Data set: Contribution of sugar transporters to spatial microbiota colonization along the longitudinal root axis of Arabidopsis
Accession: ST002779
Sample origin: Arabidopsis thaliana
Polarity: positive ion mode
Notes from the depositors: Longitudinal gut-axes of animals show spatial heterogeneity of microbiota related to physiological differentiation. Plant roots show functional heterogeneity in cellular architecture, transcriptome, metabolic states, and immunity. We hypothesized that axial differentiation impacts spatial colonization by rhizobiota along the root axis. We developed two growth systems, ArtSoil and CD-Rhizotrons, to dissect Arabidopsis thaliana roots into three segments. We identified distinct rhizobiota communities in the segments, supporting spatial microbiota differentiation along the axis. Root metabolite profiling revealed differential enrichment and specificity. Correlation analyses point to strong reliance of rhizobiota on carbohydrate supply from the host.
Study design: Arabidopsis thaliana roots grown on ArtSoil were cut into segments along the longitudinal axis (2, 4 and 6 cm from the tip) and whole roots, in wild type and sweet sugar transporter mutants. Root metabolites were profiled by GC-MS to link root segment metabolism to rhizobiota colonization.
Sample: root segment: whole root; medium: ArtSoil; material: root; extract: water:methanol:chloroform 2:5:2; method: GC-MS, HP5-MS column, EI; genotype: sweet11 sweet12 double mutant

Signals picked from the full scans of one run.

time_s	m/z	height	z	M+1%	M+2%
310	89.0	6.2e3	-	-	-
310	159.0	1.8e3	-	-	-
311	84.0	2.1e3	-	-	-
312	221.0	7.6e3	1	24	-
312	235.1	4.5e3	-	-	-
313	157.0	1.8e3	-	-	-
313	129.0	1.5e3	-	-	-
314	155.1	6.0e3	-	-	-
314	92.0	2.2e3	-	-	-
314	223.0	1.7e3	-	-	-
314	173.0	3.4e3	-	-	-
315	117.0	8.0e3	-	-	-
315	106.0	5.2e3	-	-	-
315	191.1	1.3e4	1	21	11
315	105.0	4.7e3	-	-	-
318	204.1	6.6e3	-	-	-
318	189.0	3.4e3	-	-	-
319	159.1	1.4e4	-	-	-
319	129.0	1.9e3	-	-	-
319	160.0	3.1e3	-	-	-
319	62.0	3.5e3	-	-	-
319	100.0	1.2e4	-	-	-
319	112.0	6.7e3	-	-	-
319	61.0	6.6e3	-	-	-
319	97.0	6.4e3	-	-	-
319	198.0	5.9e3	-	-	-
319	116.0	5.6e3	-	-	-
319	92.0	5.1e3	-	-	-
319	228.1	3.7e3	-	-	-
320	220.1	3.5e3	-	-	-
321	125.0	8.6e3	-	-	-
321	157.0	1.4e4	1	8	-
321	119.1	1.1e4	-	-	-
321	104.0	1.0e4	-	-	-
321	177.1	9.8e3	1	15	10
321	123.0	9.4e3	-	-	-
321	216.0	9.1e3	1	17	9
321	156.0	7.9e3	-	-	-
321	137.0	6.4e3	1	14	4
321	96.0	6.3e3	-	-	-
321	117.1	6.3e3	-	-	-
321	87.0	4.8e3	-	-	-
321	231.0	3.9e3	1	16	-
321	124.0	3.6e3	-	-	-
321	111.0	2.7e3	-	-	-
321	181.0	2.2e3	-	-	-
322	228.0	1.9e3	-	-	-
323	101.0	3.8e3	-	-	-
323	66.8	3.4e3	-	-	-
324	193.0	4.9e3	1	19	15
324	251.0	3.1e3	1	18	-
324	267.0	2.5e3	1	29	16
324	124.9	2.0e3	-	-	-
324	189.0	1.1e4	1	22	-
324	249.0	7.2e3	1	29	-
324	206.0	6.0e3	-	-	-
324	159.1	5.8e3	-	-	-
324	115.0	3.7e3	-	-	-
324	140.0	3.1e3	-	-	-
324	94.9	2.3e3	-	-	-
324	161.0	2.2e3	-	-	-
324	225.0	1.9e3	-	-	-
324	145.0	1.8e3	-	-	-
324	179.0	1.7e3	-	-	-
324	234.9	1.5e3	-	-	-
324	160.0	6.7e3	-	-	-
324	174.0	4.3e3	-	-	-
324	247.0	2.5e3	1	23	-
324	85.0	1.8e3	-	-	-
327	98.9	1.9e3	-	-	-
328	132.0	1.4e4	-	-	-
328	89.0	4.3e3	-	-	-
328	119.0	3.3e3	-	-	-
328	146.1	4.2e3	-	-	-
329	121.0	1.7e3	-	-	-
331	81.0	6.2e3	-	-	-
331	155.0	6.8e3	1	18	-
331	89.0	4.5e3	-	-	-
331	161.0	2.8e3	-	-	-
331	170.0	1.9e3	-	-	-
331	235.1	6.8e3	1	26	17
332	117.0	8.4e3	-	-	-
334	128.1	8.1e3	-	-	-
334	83.0	2.2e3	-	-	-
334	85.0	1.8e3	-	-	-
336	95.0	1.5e3	-	-	-
336	207.0	9.4e3	1	24	16
337	84.1	3.1e3	-	-	-
337	129.0	1.5e3	-	-	-
338	205.0	1.8e3	-	-	-
338	125.0	1.6e3	-	-	-
338	265.0	8.9e3	1	28	23
338	133.0	6.9e3	-	-	-
338	249.0	5.9e3	1	23	-
338	191.0	5.0e3	1	21	-
338	193.0	3.5e3	1	19	15
338	250.9	2.3e3	1	19	25
340	117.0	4.6e3	-	-	-
340	204.0	1.6e3	-	-	-
341	81.0	2.9e3	-	-	-
